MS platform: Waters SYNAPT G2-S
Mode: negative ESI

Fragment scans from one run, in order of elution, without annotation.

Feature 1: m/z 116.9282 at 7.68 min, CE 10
strong (>30%): 52.9574 98.0078 99.9298 103.9822 106.8800 116.9274
medium (5-30%): 73.0234 85.0026 86.0451 99.9232

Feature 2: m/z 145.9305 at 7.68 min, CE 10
strong (>30%): 99.9231

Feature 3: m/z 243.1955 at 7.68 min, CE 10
strong (>30%): 102.9737 174.9542 208.8638 243.1954
medium (5-30%): 99.9218 208.8165

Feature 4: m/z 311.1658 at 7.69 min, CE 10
strong (>30%): 183.0081 185.0096 243.0523 252.0460 265.8244 311.1675
medium (5-30%): 159.0891 159.8932

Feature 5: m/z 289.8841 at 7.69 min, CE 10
strong (>30%): 148.9176 155.9527
medium (5-30%): 157.9640 245.8619

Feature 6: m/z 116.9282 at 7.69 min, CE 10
strong (>30%): 116.9288

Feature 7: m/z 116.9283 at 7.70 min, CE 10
strong (>30%): 99.9252 116.9299
medium (5-30%): 92.0415 97.1199 101.9240

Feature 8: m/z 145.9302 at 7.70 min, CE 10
strong (>30%): 73.5571

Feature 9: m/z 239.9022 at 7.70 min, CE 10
strong (>30%): 130.9657 133.8970 150.9141
medium (5-30%): 148.9006

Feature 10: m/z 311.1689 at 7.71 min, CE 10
strong (>30%): 311.1713
medium (5-30%): 144.9220 183.0139 227.0759 239.0724 247.8161 249.0150 251.8672 266.8345
weak (<5%): 183.0196

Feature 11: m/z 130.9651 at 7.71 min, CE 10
strong (>30%): 62.2179

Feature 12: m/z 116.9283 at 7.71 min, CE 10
strong (>30%): 116.9277
medium (5-30%): 99.9224 108.7361

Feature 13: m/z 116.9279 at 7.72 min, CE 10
strong (>30%): 99.9245 116.9285
medium (5-30%): 61.9476 75.9415 88.9327 91.9177 101.9260 102.0089
weak (<5%): 109.0945

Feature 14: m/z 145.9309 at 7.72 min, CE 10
strong (>30%): 76.5281

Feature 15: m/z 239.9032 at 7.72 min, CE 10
strong (>30%): 132.9039 150.9154 151.9256 224.1618 225.1514 238.0217
medium (5-30%): 87.9275 175.0190 195.9146

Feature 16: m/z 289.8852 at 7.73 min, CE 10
strong (>30%): 96.7987 209.8633 226.8668 227.8849

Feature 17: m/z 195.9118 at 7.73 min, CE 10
strong (>30%): 97.9295 145.5641

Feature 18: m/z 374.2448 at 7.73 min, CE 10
strong (>30%): 112.9923 178.8555 232.1208 308.8296 311.8393 374.2414
medium (5-30%): 149.9052 283.8268

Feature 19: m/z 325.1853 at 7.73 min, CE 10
strong (>30%): 183.0088 197.0238 281.8617 325.1811
medium (5-30%): 149.9093 152.9142 207.8573 288.8358

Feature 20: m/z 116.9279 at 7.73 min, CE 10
strong (>30%): 116.9259 116.9292
medium (5-30%): 100.9255

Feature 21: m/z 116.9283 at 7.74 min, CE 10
strong (>30%): 91.9973 116.9259 116.9292
medium (5-30%): 100.9543 110.1247

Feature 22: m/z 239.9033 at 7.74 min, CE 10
strong (>30%): 132.9069 149.8984 149.9073 174.9561

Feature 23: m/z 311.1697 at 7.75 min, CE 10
strong (>30%): 183.0105 311.1707
medium (5-30%): 130.9672 203.0216 241.9357 247.1344 266.8313 280.8796
weak (<5%): 159.8917 265.1805

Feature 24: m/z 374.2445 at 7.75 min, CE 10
strong (>30%): 374.2458
medium (5-30%): 130.9703 149.8986 173.8688 175.0103 194.9062 245.8208 299.3257 307.1904 331.8081

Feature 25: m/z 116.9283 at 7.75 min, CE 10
strong (>30%): 99.9280 116.9256 116.9308

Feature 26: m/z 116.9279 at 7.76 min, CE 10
strong (>30%): 54.0165 62.0050 98.0960 99.9268 100.1157 116.9269
medium (5-30%): 98.9155

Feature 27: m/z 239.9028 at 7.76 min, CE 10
strong (>30%): 102.9710 149.9069 175.9561 207.8561

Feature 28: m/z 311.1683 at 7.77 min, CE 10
strong (>30%): 130.9646 183.0087 311.1678
medium (5-30%): 100.9332 119.0480 174.9571 196.9012 197.0289 247.8229 266.8253

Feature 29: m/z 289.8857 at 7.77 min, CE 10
strong (>30%): 217.4333 246.8844

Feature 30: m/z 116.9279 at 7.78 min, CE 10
strong (>30%): 100.9266 116.9294

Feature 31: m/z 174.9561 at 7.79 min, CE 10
strong (>30%): 86.9779 118.9013 130.9678
medium (5-30%): 104.3694

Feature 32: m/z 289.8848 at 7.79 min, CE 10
strong (>30%): 192.0661 220.1120 227.8841 248.9739

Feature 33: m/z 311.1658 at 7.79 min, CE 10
strong (>30%): 116.9306 174.9555 183.0235 198.0361 200.8779 271.2319 311.1640
medium (5-30%): 183.0101 207.0059 268.9438

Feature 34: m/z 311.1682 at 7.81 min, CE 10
strong (>30%): 119.0482 120.8897 149.8705 159.8931 174.9541 183.0094 197.0373 201.0195 265.8277 292.7727

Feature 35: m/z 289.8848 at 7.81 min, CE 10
strong (>30%): 90.9141 96.9564 148.8926

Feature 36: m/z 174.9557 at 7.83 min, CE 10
strong (>30%): 86.9759 131.9692 174.9571
medium (5-30%): 130.9672

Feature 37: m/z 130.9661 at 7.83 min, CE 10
strong (>30%): 60.1783

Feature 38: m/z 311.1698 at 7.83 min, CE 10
strong (>30%): 174.9581 183.0108 243.0190 311.1689
medium (5-30%): 123.1446 146.9367 177.8500 178.8750 236.8825 267.8257

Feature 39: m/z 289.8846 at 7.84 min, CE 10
strong (>30%): 162.2485

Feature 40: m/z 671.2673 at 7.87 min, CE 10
strong (>30%): 671.2676
weak (<5%): 86.9212 117.9308 289.1410 474.1168 522.5517 549.7061 580.6893 624.7332 627.0574

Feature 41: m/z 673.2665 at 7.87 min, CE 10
strong (>30%): 673.2741
medium (5-30%): 488.8229 584.8040
weak (<5%): 545.1405 567.6888 604.1929 623.2775

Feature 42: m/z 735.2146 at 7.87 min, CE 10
strong (>30%): 735.2156
medium (5-30%): 180.9414 205.0178 255.0125 358.0454 359.0345 461.1249 689.2056 717.1954 718.2277

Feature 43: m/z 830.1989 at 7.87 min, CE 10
strong (>30%): 784.1869 830.2016
medium (5-30%): 171.9462 286.0189 688.1977 692.2271 700.1642 734.2117 785.2321 786.1972

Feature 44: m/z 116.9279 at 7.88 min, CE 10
strong (>30%): 99.9254 99.9309 116.9275
medium (5-30%): 55.6853

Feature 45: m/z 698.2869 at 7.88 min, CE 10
strong (>30%): 195.0291 698.2823 698.2947
medium (5-30%): 473.6823 683.5812

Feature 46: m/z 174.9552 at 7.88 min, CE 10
strong (>30%): 100.9244 103.9756 130.9637

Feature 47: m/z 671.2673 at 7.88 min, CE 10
strong (>30%): 671.2684
medium (5-30%): 604.0824 667.4413
weak (<5%): 396.6721 490.3994 511.8802 583.5394 594.2858 600.5737 668.7523

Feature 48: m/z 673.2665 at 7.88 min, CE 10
strong (>30%): 673.2675
medium (5-30%): 236.9702 501.5177 540.9203 545.0334

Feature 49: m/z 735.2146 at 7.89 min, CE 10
strong (>30%): 735.2146
medium (5-30%): 315.0525 360.0376 445.1037 585.5940 615.1317 676.2202
weak (<5%): 253.0201 401.0899 407.3885

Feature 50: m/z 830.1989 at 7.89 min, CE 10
strong (>30%): 287.0307 604.1563 784.1901
medium (5-30%): 277.9429 424.0452 461.0995 713.0762 784.2129 785.1943 786.1395

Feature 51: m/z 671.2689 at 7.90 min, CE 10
strong (>30%): 671.2668
weak (<5%): 273.7802 291.7960 394.8306 395.4651 460.3496 515.8895 517.8589 586.2448 657.6136

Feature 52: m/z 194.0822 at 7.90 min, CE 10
strong (>30%): 194.0818
weak (<5%): 164.0835 176.8972

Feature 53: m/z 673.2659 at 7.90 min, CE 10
strong (>30%): 673.2649
medium (5-30%): 495.3634 512.5602
weak (<5%): 508.3739 668.1122

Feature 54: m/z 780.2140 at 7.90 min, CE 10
strong (>30%): 358.0366 734.2094
medium (5-30%): 581.0430 688.2047 690.2162 734.2349 735.1995 735.2142 735.2357 780.2151

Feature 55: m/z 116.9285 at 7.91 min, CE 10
strong (>30%): 56.6151 99.9246 101.3199 103.3651

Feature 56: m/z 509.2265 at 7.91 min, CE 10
strong (>30%): 143.0362 256.9388 407.1498 409.8613 425.1724

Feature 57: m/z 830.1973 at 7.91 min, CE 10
strong (>30%): 784.1875 785.1924
medium (5-30%): 148.9232 358.0402 652.8762 688.2031 734.2071 784.2150 784.2462 830.1976

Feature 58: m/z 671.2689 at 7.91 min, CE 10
strong (>30%): 671.2678 671.2780
medium (5-30%): 486.3828 500.8353 508.2715 666.7660
weak (<5%): 67.9940 122.9670 651.4554 665.7564

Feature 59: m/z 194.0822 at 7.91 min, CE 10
strong (>30%): 194.0818
medium (5-30%): 168.5565 180.0612

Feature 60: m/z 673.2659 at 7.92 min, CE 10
strong (>30%): 673.2609
medium (5-30%): 604.8653 638.2244
weak (<5%): 505.5596 527.2798 659.5959

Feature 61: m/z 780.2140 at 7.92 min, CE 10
strong (>30%): 734.2072 735.2150
medium (5-30%): 244.0177 358.0341 401.0875 688.2043 734.2366 736.2086 738.2172 780.2244

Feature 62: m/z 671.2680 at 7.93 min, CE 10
strong (>30%): 671.2690
medium (5-30%): 491.7067 632.6257

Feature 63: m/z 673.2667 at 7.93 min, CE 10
strong (>30%): 673.2589 673.2755
medium (5-30%): 135.9916 168.8542 417.8884 514.8549 606.0513

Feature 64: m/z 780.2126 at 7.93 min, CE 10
strong (>30%): 734.2068 734.2246 735.2093 780.2064
medium (5-30%): 343.0005 358.0328 359.0449 688.2000 735.2238 736.2213

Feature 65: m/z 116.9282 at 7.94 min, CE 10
strong (>30%): 75.9660

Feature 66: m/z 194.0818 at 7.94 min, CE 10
strong (>30%): 194.0809
medium (5-30%): 115.2858

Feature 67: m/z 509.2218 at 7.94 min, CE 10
strong (>30%): 174.9567 254.1047 324.1028 372.7347 407.1542 423.7831 432.7578 444.7225

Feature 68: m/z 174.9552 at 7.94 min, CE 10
strong (>30%): 146.9635 174.9563
medium (5-30%): 86.9766 130.9646

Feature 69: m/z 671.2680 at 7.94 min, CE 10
strong (>30%): 287.0823 307.8580 385.1192 538.6621 577.2501 671.2688
medium (5-30%): 180.9703 195.7982 490.8334

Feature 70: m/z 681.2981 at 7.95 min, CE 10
strong (>30%): 681.2985
medium (5-30%): 304.9150 425.1651 509.2228 551.2281 593.2855
weak (<5%): 367.7520 389.4398 419.2394 565.5554

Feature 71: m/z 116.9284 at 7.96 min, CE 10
strong (>30%): 99.9271 116.9277

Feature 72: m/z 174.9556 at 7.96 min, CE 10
strong (>30%): 86.9747 130.9648 138.9327

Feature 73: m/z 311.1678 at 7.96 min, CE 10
strong (>30%): 130.9654 183.0116 311.1675
medium (5-30%): 79.9994 174.9512 183.0163 201.8847 251.1065 279.9638

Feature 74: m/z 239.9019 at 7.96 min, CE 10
strong (>30%): 86.9751 148.8995 149.9062 167.8574 169.1257 195.9034
medium (5-30%): 151.9210 225.1496

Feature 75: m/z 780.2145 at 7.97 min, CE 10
strong (>30%): 734.2139 735.2139

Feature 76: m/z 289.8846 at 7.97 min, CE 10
strong (>30%): 120.4662 194.7078 201.8901 244.8861 273.8713

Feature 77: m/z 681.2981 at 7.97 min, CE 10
strong (>30%): 681.2967
medium (5-30%): 514.2352 553.2347 571.1869
weak (<5%): 341.1085 474.0726 510.2230 511.2182 552.2415 555.7626

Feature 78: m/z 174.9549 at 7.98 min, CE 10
strong (>30%): 86.9757 130.9646

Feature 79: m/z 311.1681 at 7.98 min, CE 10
strong (>30%): 100.9412 181.1261 311.1703
medium (5-30%): 96.9304 130.9641 156.8892 243.0529 266.8242 294.8236

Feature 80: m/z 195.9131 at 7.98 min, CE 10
strong (>30%): 134.9094
medium (5-30%): 179.5116

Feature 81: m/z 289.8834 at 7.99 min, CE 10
strong (>30%): 174.9571 248.7879
medium (5-30%): 227.8458 231.8316

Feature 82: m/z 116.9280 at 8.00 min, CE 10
strong (>30%): 99.9254 100.9240 116.9276

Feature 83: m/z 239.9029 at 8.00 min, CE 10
strong (>30%): 109.0930 130.9646 136.9375 149.9027 174.9571 181.1586 200.0331
medium (5-30%): 132.9040 149.9088 217.1013

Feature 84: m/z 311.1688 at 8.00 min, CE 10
strong (>30%): 183.0197 199.9620 311.1693
medium (5-30%): 86.9775 144.9196 174.9567 176.9463 247.8195 277.8092 289.0787

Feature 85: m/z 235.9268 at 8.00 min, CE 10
strong (>30%): 101.9379 102.9460 149.9075 192.9173

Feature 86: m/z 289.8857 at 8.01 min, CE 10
strong (>30%): 128.9970 177.0888 177.9656 208.8659 226.8704 271.8714
medium (5-30%): 196.9901 245.8570

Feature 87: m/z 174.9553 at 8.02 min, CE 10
strong (>30%): 57.1044 86.9762 100.4667 102.9705

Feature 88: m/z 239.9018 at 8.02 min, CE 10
strong (>30%): 149.9072 151.9180 161.0811 222.8533
medium (5-30%): 132.9069

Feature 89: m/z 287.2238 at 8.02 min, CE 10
strong (>30%): 144.9277 151.9261 174.8617 209.8716 223.8833 287.2233
medium (5-30%): 147.8936

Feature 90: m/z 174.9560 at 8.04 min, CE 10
strong (>30%): 117.9273

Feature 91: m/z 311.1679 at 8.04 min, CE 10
strong (>30%): 311.1714
medium (5-30%): 100.9326 174.9566 183.0080 183.0138 184.0143 231.8199 233.0238 244.2055

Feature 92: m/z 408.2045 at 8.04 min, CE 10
strong (>30%): 324.8313 372.2330 408.2020
medium (5-30%): 211.8749 225.8959 230.8543 331.0187 374.7668

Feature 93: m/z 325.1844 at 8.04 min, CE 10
strong (>30%): 195.9146 202.9774 253.1266 261.8440 325.1827

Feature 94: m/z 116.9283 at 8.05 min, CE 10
strong (>30%): 99.9254 116.9300

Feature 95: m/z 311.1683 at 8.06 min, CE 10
strong (>30%): 311.1674
medium (5-30%): 130.9672 144.9222 159.8932 174.9600 215.1589 249.8299 266.8293
weak (<5%): 287.0786

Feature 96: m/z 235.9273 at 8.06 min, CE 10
strong (>30%): 101.9441 145.9275 151.9233
medium (5-30%): 58.9589 101.9394 188.8628

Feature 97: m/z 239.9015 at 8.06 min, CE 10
strong (>30%): 148.9010 148.9226 150.9146 152.9237

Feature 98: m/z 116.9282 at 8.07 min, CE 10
strong (>30%): 99.9240 100.9260 111.6509 116.9275

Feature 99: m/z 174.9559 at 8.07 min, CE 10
strong (>30%): 72.6432 86.9745 130.9672
medium (5-30%): 73.7570

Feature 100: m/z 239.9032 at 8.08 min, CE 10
strong (>30%): 149.9055 149.9120 151.9251
medium (5-30%): 96.9702 131.8976

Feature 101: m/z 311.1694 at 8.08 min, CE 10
strong (>30%): 100.9335 311.1690
medium (5-30%): 119.1524 130.9672 178.9468 183.0098 184.0134 240.2567 247.8229 248.8074

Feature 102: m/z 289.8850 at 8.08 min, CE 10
strong (>30%): 118.9444 198.0897
medium (5-30%): 147.8997

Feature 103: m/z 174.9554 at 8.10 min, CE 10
strong (>30%): 156.9492 174.9548

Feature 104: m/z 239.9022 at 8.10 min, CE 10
strong (>30%): 130.9662 146.9053 151.9218 153.9232 185.1535 207.8535 224.8583
medium (5-30%): 143.8899

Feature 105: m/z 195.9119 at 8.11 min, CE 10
strong (>30%): 154.9493 176.8964

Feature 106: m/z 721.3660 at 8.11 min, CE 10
strong (>30%): 112.9839 259.0836 278.2237 397.1361 415.1461 674.6204 675.3662 675.3857 676.3572 721.3647

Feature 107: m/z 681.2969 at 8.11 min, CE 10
strong (>30%): 681.2947
medium (5-30%): 52.9254 317.9070 408.8105 484.8142 503.2884 509.2831 551.2364 593.2845 652.3310

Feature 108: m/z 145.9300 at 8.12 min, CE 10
strong (>30%): 85.5609

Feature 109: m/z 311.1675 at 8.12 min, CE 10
strong (>30%): 227.2226 311.1662
medium (5-30%): 155.1200 235.1641

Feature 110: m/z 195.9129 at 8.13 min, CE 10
strong (>30%): 168.9093 178.7043

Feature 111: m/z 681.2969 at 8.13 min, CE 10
strong (>30%): 635.2842 681.3024
medium (5-30%): 346.8581 407.1567 408.8308 425.1569 425.1739 482.2257 547.7541 553.2373

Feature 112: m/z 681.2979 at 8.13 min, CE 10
strong (>30%): 188.1506 681.2932
medium (5-30%): 134.9774 143.8546 263.9839 290.1253 336.0449 400.8333 593.3024 627.5070

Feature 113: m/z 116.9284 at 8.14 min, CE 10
strong (>30%): 99.9267 116.9295
medium (5-30%): 100.9266 101.5788

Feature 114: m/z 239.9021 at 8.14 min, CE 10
strong (>30%): 130.9644 150.9147 152.9139 174.9689 225.8339

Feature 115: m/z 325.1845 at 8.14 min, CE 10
strong (>30%): 102.9349 183.0084 199.0161 325.1821
medium (5-30%): 102.9305 146.9373 148.9340 154.9970 257.8489

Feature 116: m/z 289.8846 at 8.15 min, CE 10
strong (>30%): 207.8530 226.8734 227.8886

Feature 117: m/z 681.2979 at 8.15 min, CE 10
strong (>30%): 681.2949
medium (5-30%): 388.7154 421.2125 449.1726 545.7686 593.2736 595.2860 636.2493

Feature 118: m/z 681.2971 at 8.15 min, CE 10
strong (>30%): 681.3020
medium (5-30%): 101.0628 157.0323 187.2390 194.1257 247.9596 410.8936 412.4973 653.3077 674.8848
